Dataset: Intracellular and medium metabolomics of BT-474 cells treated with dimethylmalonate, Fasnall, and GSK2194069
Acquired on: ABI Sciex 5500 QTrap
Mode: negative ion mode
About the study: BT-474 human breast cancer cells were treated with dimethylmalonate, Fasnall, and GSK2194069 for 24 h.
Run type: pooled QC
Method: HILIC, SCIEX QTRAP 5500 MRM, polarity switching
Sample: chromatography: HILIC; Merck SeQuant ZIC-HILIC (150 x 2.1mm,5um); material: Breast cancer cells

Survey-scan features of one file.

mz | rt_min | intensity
253.217 | 0.81 | 1.3e3
253.217 | 1.34 | 5.7e3
255.230 | 1.36 | 3.0e4
93.035 | 1.39 | 1.1e4
195.045 | 1.43 | 6.6e3
227.202 | 1.45 | 1.6e4
143.108 | 1.47 | 1.2e5
269.249 | 1.69 | 5.7e3
93.035 | 1.72 | 1.0e6
195.045 | 1.72 | 8.5e5
88.052 | 2.65 | 1.8e5
73.030 | 2.71 | 7.3e4
44.998 | 3.26 | 1.8e6
59.014 | 3.44 | 6.4e5
147.045 | 3.80 | 8.1e5
78.960 | 4.33 | 2.1e2
78.960 | 4.87 | 2.0e2
78.960 | 5.01 | 2.5e2
78.960 | 5.05 | 2.5e2
99.009 | 5.65 | 2.2e3
120.012 | 5.68 | 2.8e4
78.960 | 5.70 | 6.5e2
78.960 | 5.75 | 4.2e2
78.960 | 5.89 | 3.6e2
78.960 | 6.07 | 5.3e2
120.012 | 6.12 | 1.7e4
102.056 | 6.30 | 3.6e5
128.035 | 6.30 | 1.5e5
87.009 | 6.33 | 2.1e3
79.957 | 6.35 | 2.1e3
88.040 | 6.51 | 2.3e5
88.040 | 6.57 | 3.0e5
115.004 | 6.57 | 7.9e4
73.033 | 6.79 | 1.2e4
99.009 | 6.81 | 2.0e3
120.012 | 7.03 | 2.9e4
120.012 | 7.11 | 1.8e5
74.007 | 7.17 | 4.8e4
120.012 | 7.20 | 1.6e5
115.004 | 7.23 | 5.9e3
